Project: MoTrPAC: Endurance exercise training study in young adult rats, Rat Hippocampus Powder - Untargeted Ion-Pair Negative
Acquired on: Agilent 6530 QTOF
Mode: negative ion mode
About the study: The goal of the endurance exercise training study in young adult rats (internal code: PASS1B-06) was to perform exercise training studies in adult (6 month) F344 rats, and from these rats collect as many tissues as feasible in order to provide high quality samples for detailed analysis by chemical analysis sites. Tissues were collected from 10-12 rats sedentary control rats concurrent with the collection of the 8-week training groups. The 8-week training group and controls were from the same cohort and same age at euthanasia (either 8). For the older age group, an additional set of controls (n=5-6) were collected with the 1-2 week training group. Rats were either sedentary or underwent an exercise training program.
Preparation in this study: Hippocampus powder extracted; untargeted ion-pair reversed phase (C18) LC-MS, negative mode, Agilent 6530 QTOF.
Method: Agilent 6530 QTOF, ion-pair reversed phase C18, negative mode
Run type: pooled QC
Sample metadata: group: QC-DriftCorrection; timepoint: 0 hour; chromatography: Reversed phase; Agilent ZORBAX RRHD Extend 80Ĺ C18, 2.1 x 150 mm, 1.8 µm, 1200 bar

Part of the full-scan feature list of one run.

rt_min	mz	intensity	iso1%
14.72	597.302	1.4e3	-
14.72	551.323	1.2e3	-
14.72	63.992	1.2e3	-
14.74	1044.176	4.8e3	39
14.74	1129.151	3.6e3	48
14.74	728.267	2.3e3	-
14.74	552.332	1.9e3	-
14.74	871.245	1.6e3	-
14.74	495.141	1.6e3	-
14.74	1168.045	1.4e3	-
14.74	558.293	1.3e3	-
14.74	468.284	1.2e3	-
14.75	914.070	4.3e3	31
14.75	786.269	4.2e3	42
14.75	730.620	3.8e3	52
14.75	327.194	3.8e3	-
14.75	494.298	3.7e3	-
14.75	507.271	3.1e3	-
14.75	783.294	2.9e3	50
14.75	485.281	1.8e3	-
14.75	486.873	1.4e3	-
14.77	590.249	4.8e3	-
14.77	1188.561	4.5e3	54
14.77	1015.134	1.8e3	-
14.77	542.299	1.4e3	-
14.82	323.166	2.8e3	-
14.84	919.518	4.1e3	67
14.84	878.466	3.6e3	-
14.84	1049.484	3.4e3	-
14.84	130.935	3.4e3	-
14.84	494.296	3.2e3	-
14.84	651.328	3.1e3	-
14.84	834.444	3.0e3	69
14.84	876.494	2.3e3	-
14.84	822.550	2.1e3	-
14.84	1072.469	1.5e3	-
14.84	489.329	1.5e3	-
14.84	958.364	1.4e3	-
14.84	390.282	1.4e3	-
14.84	586.279	1.4e3	-
14.85	743.424	5.8e3	41
14.85	557.343	5.4e3	42
14.85	809.540	4.7e3	-
14.85	658.369	4.4e3	47
14.85	872.386	4.2e3	-
14.85	826.408	3.8e3	-
14.85	699.403	3.5e3	61
14.85	673.306	2.8e3	49
14.85	533.248	2.7e3	-
14.85	378.128	2.0e3	-
14.85	721.360	1.9e3	-
14.85	468.247	1.9e3	-
14.85	386.997	1.7e3	-
14.85	1127.300	1.6e3	-
14.85	646.270	1.6e3	-
14.85	667.210	1.5e3	-
14.85	818.433	1.5e3	-
14.85	790.422	1.5e3	-
14.85	843.251	1.5e3	-
14.85	928.217	1.2e3	-
14.85	835.989	1.2e3	-
14.87	582.238	5.8e3	30
14.87	868.456	5.5e3	60
14.87	670.184	4.8e3	-
14.87	552.289	4.4e3	-
14.87	1025.486	3.1e3	-
14.87	953.422	2.8e3	56
14.87	840.126	2.7e3	-
14.87	848.388	2.4e3	49
14.87	492.130	2.3e3	-
14.87	1038.394	2.2e3	-
14.87	396.118	2.1e3	-
14.87	667.575	2.1e3	58
14.87	493.302	2.0e3	-
14.87	925.098	2.0e3	-
14.87	933.362	1.9e3	-
14.87	664.240	1.6e3	-
14.87	1047.469	1.5e3	-
14.87	756.159	1.4e3	-
14.87	727.538	1.3e3	-
14.87	576.332	1.3e3	-
14.89	582.280	4.7e3	-
14.89	495.301	1.4e3	-
14.90	665.044	5.6e3	30
14.90	750.016	4.5e3	33
14.90	834.986	3.4e3	-
14.90	496.106	2.7e3	-
14.90	919.960	2.7e3	-
14.90	1004.931	2.0e3	44
14.90	741.753	1.9e3	-
14.90	497.280	1.8e3	-
14.90	1174.878	1.8e3	-
14.90	402.266	1.4e3	-
14.90	307.171	1.4e3	-
14.90	935.914	1.4e3	-
14.90	911.696	1.4e3	-
14.92	555.264	4.7e3	-
14.92	957.360	3.2e3	-
14.92	367.189	3.0e3	-
14.92	435.179	2.1e3	-
14.92	1042.328	2.1e3	67
14.92	758.278	2.1e3	-
14.92	656.782	1.8e3	-
14.92	1089.906	1.8e3	-
14.92	467.271	1.3e3	-
14.92	389.971	1.2e3	-
14.92	1013.191	1.2e3	-
14.94	297.131	3.7e3	-
14.94	892.448	3.5e3	46
14.94	949.096	3.0e3	39
14.94	873.394	2.6e3	39
14.94	1034.066	2.4e3	43
14.94	799.215	2.4e3	47
14.94	1071.466	2.0e3	-
14.94	554.258	1.9e3	-
14.94	558.257	1.7e3	-
14.94	594.255	1.6e3	-
14.94	303.210	1.5e3	-
14.94	978.424	1.2e3	54
14.94	995.281	1.2e3	-
14.95	597.261	5.1e3	-
14.95	714.244	4.6e3	44
14.95	864.124	4.3e3	32
14.95	446.254	2.8e3	-
14.95	711.272	2.4e3	39
14.95	708.297	2.0e3	-
14.95	1091.528	2.0e3	-
14.95	637.203	1.7e3	-
14.95	969.159	1.4e3	-
14.95	1054.130	1.3e3	-
14.97	1067.530	4.8e3	54
14.97	502.248	3.4e3	-
14.97	755.154	3.2e3	-
14.97	470.227	3.1e3	-
14.97	586.216	3.1e3	-
14.97	884.188	2.7e3	34
14.97	688.276	2.4e3	-
14.97	1152.504	2.1e3	80
14.97	731.570	1.9e3	-
14.97	486.840	1.6e3	-
14.97	823.553	1.4e3	-
14.97	491.289	1.2e3	-
14.97	984.924	1.2e3	-
14.97	528.434	1.2e3	-
15.00	691.246	4.4e3	-
15.02	691.301	3.2e3	37
15.02	543.309	2.2e3	-
15.02	621.304	1.8e3	-
15.02	497.315	1.7e3	-
15.02	946.236	1.4e3	-
15.02	378.241	1.3e3	-
15.02	1124.652	1.3e3	-
15.02	457.235	1.3e3	-
15.02	629.245	1.2e3	-
15.03	591.292	2.8e3	-
15.03	573.305	2.5e3	33
15.03	476.279	2.4e3	-
15.03	849.200	2.2e3	-
15.03	494.332	2.0e3	-
15.03	349.205	1.9e3	-
15.03	882.534	1.8e3	-
15.03	143.991	1.5e3	-
15.03	1184.699	1.4e3	67
15.03	934.175	1.4e3	-
15.03	475.328	1.4e3	-
15.03	540.333	1.3e3	-
15.05	666.298	5.1e3	51
15.05	809.599	4.2e3	-
15.05	679.246	3.8e3	27
15.05	764.224	2.6e3	47
15.05	921.231	2.6e3	66
15.05	727.377	2.4e3	52
15.05	751.277	2.4e3	54
15.05	660.349	2.0e3	-
15.05	519.365	1.8e3	-
15.05	575.373	1.8e3	-
15.05	312.172	1.8e3	-
15.05	401.899	1.7e3	-
15.05	396.146	1.5e3	-
15.05	858.531	1.5e3	-
15.05	1019.154	1.2e3	-
15.07	337.205	4.6e3	-
15.07	836.254	4.2e3	31
15.07	682.284	3.9e3	44
15.07	730.620	3.1e3	-
15.07	764.088	2.3e3	-
15.07	663.324	2.0e3	-
15.07	1006.209	1.9e3	-
15.07	486.875	1.9e3	-
15.07	667.626	1.6e3	-
15.07	1176.162	1.6e3	-
15.07	653.230	1.6e3	-
15.07	797.421	1.5e3	-
15.07	1091.183	1.4e3	-
15.07	390.311	1.2e3	-
15.07	447.214	1.2e3	-
15.08	826.785	3.4e3	-
15.08	741.809	3.3e3	-
15.08	679.110	3.2e3	-
15.08	701.293	2.7e3	-
